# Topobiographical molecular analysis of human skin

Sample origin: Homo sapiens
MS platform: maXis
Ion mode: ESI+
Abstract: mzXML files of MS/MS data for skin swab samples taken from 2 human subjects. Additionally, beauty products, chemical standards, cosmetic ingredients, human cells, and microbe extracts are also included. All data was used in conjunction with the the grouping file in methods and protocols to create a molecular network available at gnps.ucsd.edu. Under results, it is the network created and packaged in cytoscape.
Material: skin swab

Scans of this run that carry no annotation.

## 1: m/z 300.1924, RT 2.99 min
99.042 Th / 9
101.055 Th / 6
105.033 Th / 30
155.104 Th / 6
177.090 Th / 77
178.094 Th / 18
183.097 Th / 5
185.122 Th / 5
209.117 Th / 15
213.095 Th / 5
221.154 Th / 5
249.147 Th / 9
257.245 Th / 14
267.159 Th / 35
282.178 Th / 32
283.187 Th / 7
298.174 Th / 8
300.191 Th / 100

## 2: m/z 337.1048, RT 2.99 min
108.078 Th / 5
127.036 Th / 8
128.063 Th / 5
141.094 Th / 5
145.085 Th / 5
155.031 Th / 8
161.057 Th / 5
175.074 Th / 5
209.083 Th / 6
213.090 Th / 5
215.021 Th / 5
227.129 Th / 5
243.177 Th / 5
301.166 Th / 5
321.165 Th / 7
335.177 Th / 8
335.388 Th / 5
337.103 Th / 100

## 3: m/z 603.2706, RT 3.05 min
171.032 Th / 2
189.042 Th / 3
191.033 Th / 3
209.047 Th / 22
210.053 Th / 3
211.091 Th / 3
227.058 Th / 33
228.059 Th / 4
245.068 Th / 35
246.069 Th / 6
263.078 Th / 16
281.091 Th / 2
307.145 Th / 2
365.129 Th / 2
415.162 Th / 100
416.166 Th / 20
417.163 Th / 4
433.171 Th / 6

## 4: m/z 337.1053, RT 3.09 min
109.066 Th / 4
116.983 Th / 4
155.111 Th / 4
173.080 Th / 4
189.091 Th / 4
193.125 Th / 3
194.080 Th / 3
209.126 Th / 3
235.143 Th / 3
258.072 Th / 3
268.094 Th / 4
271.130 Th / 4
273.206 Th / 3
277.137 Th / 4
319.104 Th / 4
335.147 Th / 6
335.184 Th / 8
337.102 Th / 100

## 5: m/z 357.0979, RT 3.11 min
105.032 Th / 40
123.043 Th / 9
123.081 Th / 11
123.114 Th / 9
137.057 Th / 12
141.064 Th / 12
152.056 Th / 9
163.074 Th / 100
171.119 Th / 10
187.068 Th / 10
205.048 Th / 16
217.112 Th / 9
285.090 Th / 9
303.121 Th / 13
337.148 Th / 9
354.189 Th / 10
355.229 Th / 12
355.279 Th / 11

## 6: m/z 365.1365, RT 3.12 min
97.066 Th / 2
120.993 Th / 2
131.054 Th / 2
133.090 Th / 2
164.077 Th / 2
167.073 Th / 2
195.067 Th / 2
200.069 Th / 3
201.071 Th / 2
211.140 Th / 2
214.106 Th / 2
253.898 Th / 2
312.184 Th / 2
333.134 Th / 2
354.730 Th / 2
363.182 Th / 3
363.269 Th / 2
365.136 Th / 100

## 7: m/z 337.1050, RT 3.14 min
120.082 Th / 2
147.079 Th / 2
177.087 Th / 2
181.050 Th / 2
192.098 Th / 2
207.093 Th / 1
219.095 Th / 1
220.100 Th / 2
227.126 Th / 3
237.148 Th / 2
283.154 Th / 4
319.119 Th / 2
319.184 Th / 2
320.179 Th / 2
326.063 Th / 1
335.145 Th / 4
335.180 Th / 14
337.103 Th / 100

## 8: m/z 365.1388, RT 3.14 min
99.043 Th / 2
150.063 Th / 2
156.069 Th / 2
175.037 Th / 2
183.008 Th / 3
189.113 Th / 2
193.121 Th / 3
201.060 Th / 2
210.119 Th / 2
227.094 Th / 2
238.739 Th / 2
248.137 Th / 11
272.119 Th / 2
291.200 Th / 2
347.157 Th / 2
363.130 Th / 2
363.161 Th / 5
365.134 Th / 100

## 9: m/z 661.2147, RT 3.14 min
151.038 Th / 32
177.053 Th / 26
181.049 Th / 100
182.049 Th / 18
199.059 Th / 25
209.071 Th / 12
301.104 Th / 31
315.212 Th / 11
319.118 Th / 29
319.158 Th / 18
321.162 Th / 21
343.102 Th / 22
347.138 Th / 13
365.135 Th / 43
366.127 Th / 14
403.137 Th / 13
428.998 Th / 12
497.178 Th / 14

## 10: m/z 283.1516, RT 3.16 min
95.044 Th / 9
116.066 Th / 8
125.094 Th / 8
134.993 Th / 8
151.109 Th / 20
153.093 Th / 8
162.966 Th / 8
165.069 Th / 15
210.059 Th / 8
217.065 Th / 10
225.136 Th / 9
237.150 Th / 8
243.236 Th / 9
253.082 Th / 25
261.046 Th / 8
269.091 Th / 10
281.135 Th / 18
283.150 Th / 100

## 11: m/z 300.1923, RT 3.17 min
105.032 Th / 14
108.053 Th / 2
123.042 Th / 4
158.092 Th / 5
177.090 Th / 44
178.093 Th / 5
181.120 Th / 4
192.107 Th / 2
194.156 Th / 4
195.103 Th / 3
247.133 Th / 2
254.183 Th / 5
257.246 Th / 6
265.145 Th / 2
267.153 Th / 3
282.179 Th / 33
283.186 Th / 6
300.191 Th / 100

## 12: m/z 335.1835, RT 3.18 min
107.086 Th / 7
125.092 Th / 9
149.059 Th / 14
150.065 Th / 18
179.068 Th / 7
193.045 Th / 8
214.051 Th / 7
216.098 Th / 10
228.144 Th / 8
237.055 Th / 8
282.155 Th / 8
295.168 Th / 8
297.104 Th / 8
297.130 Th / 8
299.185 Th / 7
311.054 Th / 7
333.165 Th / 13
335.180 Th / 100

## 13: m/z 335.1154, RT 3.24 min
98.973 Th / 34
106.040 Th / 43
111.043 Th / 36
124.047 Th / 39
149.060 Th / 47
150.063 Th / 81
153.092 Th / 50
163.019 Th / 34
192.187 Th / 43
230.068 Th / 100
257.019 Th / 39
285.070 Th / 37
286.054 Th / 36
295.089 Th / 47
299.150 Th / 40
316.124 Th / 36
327.106 Th / 37
333.161 Th / 94

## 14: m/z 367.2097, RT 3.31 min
125.063 Th / 3
125.103 Th / 2
135.037 Th / 3
167.074 Th / 4
177.057 Th / 2
223.029 Th / 2
243.100 Th / 7
251.122 Th / 13
252.058 Th / 3
265.141 Th / 3
273.124 Th / 2
293.131 Th / 3
309.166 Th / 10
339.210 Th / 3
349.195 Th / 3
365.133 Th / 100
365.190 Th / 13
367.207 Th / 33

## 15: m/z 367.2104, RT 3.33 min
148.072 Th / 3
167.065 Th / 4
195.097 Th / 3
233.110 Th / 3
234.123 Th / 5
245.137 Th / 4
251.124 Th / 16
252.125 Th / 5
265.139 Th / 3
291.160 Th / 4
293.136 Th / 7
309.165 Th / 13
347.180 Th / 4
349.195 Th / 3
365.135 Th / 100
365.191 Th / 15
365.243 Th / 5
367.207 Th / 47

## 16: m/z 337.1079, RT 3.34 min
91.051 Th / 2
96.990 Th / 2
156.096 Th / 2
170.088 Th / 2
171.111 Th / 3
177.081 Th / 2
181.128 Th / 2
183.006 Th / 2
209.077 Th / 2
239.089 Th / 3
242.074 Th / 2
264.059 Th / 3
275.111 Th / 3
297.080 Th / 2
301.185 Th / 3
314.133 Th / 3
335.180 Th / 28
337.104 Th / 100

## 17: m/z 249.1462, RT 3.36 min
103.001 Th / 7
105.036 Th / 7
105.067 Th / 7
114.915 Th / 7
117.089 Th / 8
146.073 Th / 12
147.120 Th / 8
173.049 Th / 11
175.079 Th / 7
181.074 Th / 7
184.070 Th / 7
197.010 Th / 10
201.088 Th / 8
212.043 Th / 9
219.098 Th / 8
222.065 Th / 9
235.997 Th / 8
249.144 Th / 100

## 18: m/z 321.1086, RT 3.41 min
101.059 Th / 14
109.058 Th / 13
124.082 Th / 15
177.086 Th / 25
179.102 Th / 14
183.100 Th / 20
208.072 Th / 14
220.105 Th / 14
225.118 Th / 14
259.069 Th / 15
266.154 Th / 15
273.022 Th / 14
275.095 Th / 16
284.156 Th / 16
286.085 Th / 14
319.111 Th / 14
319.154 Th / 20
321.107 Th / 100

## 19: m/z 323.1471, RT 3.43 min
119.087 Th / 8
121.104 Th / 6
123.068 Th / 6
137.022 Th / 6
141.052 Th / 5
153.091 Th / 5
157.019 Th / 5
164.080 Th / 5
181.047 Th / 9
186.044 Th / 5
271.169 Th / 5
277.173 Th / 5
303.075 Th / 8
304.181 Th / 11
307.145 Th / 7
321.107 Th / 14
321.164 Th / 7
323.144 Th / 100

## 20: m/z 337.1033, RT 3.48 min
110.065 Th / 3
123.083 Th / 3
127.077 Th / 3
130.064 Th / 3
139.071 Th / 3
149.066 Th / 3
151.038 Th / 3
183.097 Th / 3
224.088 Th / 3
225.139 Th / 3
249.097 Th / 3
275.078 Th / 5
275.138 Th / 3
279.206 Th / 3
292.166 Th / 3
293.174 Th / 3
335.182 Th / 15
337.102 Th / 100

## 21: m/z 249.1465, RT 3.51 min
116.077 Th / 5
120.080 Th / 6
137.092 Th / 5
139.052 Th / 6
142.999 Th / 5
147.043 Th / 5
149.129 Th / 5
157.098 Th / 5
201.114 Th / 5
211.065 Th / 6
219.077 Th / 5
223.035 Th / 5
229.066 Th / 7
242.087 Th / 6
247.084 Th / 10
247.118 Th / 9
247.186 Th / 5
249.144 Th / 100

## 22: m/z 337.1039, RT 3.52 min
111.081 Th / 4
121.095 Th / 3
151.072 Th / 4
163.080 Th / 3
175.076 Th / 3
192.074 Th / 3
197.127 Th / 3
200.109 Th / 3
210.832 Th / 3
211.063 Th / 4
245.112 Th / 4
247.183 Th / 3
249.062 Th / 4
297.063 Th / 3
317.136 Th / 4
320.686 Th / 4
335.182 Th / 16
337.103 Th / 100

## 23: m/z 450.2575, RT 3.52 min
123.083 Th / 72
217.110 Th / 72
225.104 Th / 92
249.141 Th / 85
291.155 Th / 69
300.086 Th / 69
311.082 Th / 72
346.166 Th / 67
357.209 Th / 67
361.154 Th / 79
377.286 Th / 69
403.206 Th / 95
406.420 Th / 67
415.306 Th / 67
417.215 Th / 79
433.246 Th / 79
435.271 Th / 100
447.223 Th / 85

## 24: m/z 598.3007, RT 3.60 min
91.055 Th / 3
123.081 Th / 3
124.997 Th / 9
184.072 Th / 37
185.074 Th / 7
271.054 Th / 3
281.096 Th / 4
290.097 Th / 3
303.113 Th / 3
312.170 Th / 3
365.135 Th / 6
403.140 Th / 3
417.134 Th / 4
427.158 Th / 3
517.513 Th / 3
542.766 Th / 3
596.338 Th / 5
598.295 Th / 100

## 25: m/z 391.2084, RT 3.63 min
149.021 Th / 16
177.092 Th / 12
181.046 Th / 16
209.034 Th / 11
215.108 Th / 10
223.071 Th / 18
227.129 Th / 13
229.107 Th / 15
243.059 Th / 10
245.140 Th / 17
251.046 Th / 23
289.180 Th / 16
307.101 Th / 11
327.122 Th / 25
356.173 Th / 10
373.135 Th / 14
375.184 Th / 10
391.208 Th / 100

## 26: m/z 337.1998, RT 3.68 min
105.071 Th / 12
109.068 Th / 9
111.115 Th / 10
121.063 Th / 10
122.058 Th / 9
123.042 Th / 17
133.104 Th / 9
143.106 Th / 10
145.102 Th / 9
153.089 Th / 9
157.104 Th / 9
179.066 Th / 10
197.111 Th / 9
201.091 Th / 9
255.085 Th / 9
278.181 Th / 11
335.184 Th / 17
337.197 Th / 100

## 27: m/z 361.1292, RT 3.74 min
105.033 Th / 23
106.035 Th / 10
107.035 Th / 5
123.044 Th / 5
133.067 Th / 7
139.040 Th / 5
153.051 Th / 5
163.074 Th / 100
164.077 Th / 21
165.077 Th / 7
177.086 Th / 6
179.076 Th / 5
181.088 Th / 5
243.140 Th / 5
321.103 Th / 8
329.096 Th / 7
336.092 Th / 7
359.118 Th / 6

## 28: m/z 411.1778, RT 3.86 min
177.090 Th / 8
183.138 Th / 3
217.082 Th / 100
218.085 Th / 23
223.080 Th / 10
232.088 Th / 6
235.082 Th / 3
235.135 Th / 3
259.078 Th / 3
287.043 Th / 3
303.121 Th / 3
305.062 Th / 4
315.167 Th / 3
351.144 Th / 6
379.203 Th / 3
392.249 Th / 3
409.218 Th / 6
409.241 Th / 4

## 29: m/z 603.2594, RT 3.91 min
107.043 Th / 5
154.093 Th / 5
245.137 Th / 8
255.097 Th / 5
258.113 Th / 6
261.108 Th / 20
261.147 Th / 6
279.168 Th / 5
326.156 Th / 10
329.216 Th / 9
351.182 Th / 5
360.078 Th / 7
365.135 Th / 100
366.136 Th / 18
367.138 Th / 5
371.166 Th / 5
388.145 Th / 8
502.285 Th / 6

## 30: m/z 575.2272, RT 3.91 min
107.086 Th / 10
123.077 Th / 10
128.060 Th / 10
139.080 Th / 11
211.106 Th / 11
251.163 Th / 15
261.105 Th / 52
335.180 Th / 12
337.104 Th / 100
338.105 Th / 39
339.102 Th / 21
350.668 Th / 10
364.220 Th / 10
365.134 Th / 28
367.134 Th / 14
462.133 Th / 11
556.215 Th / 10
573.311 Th / 14
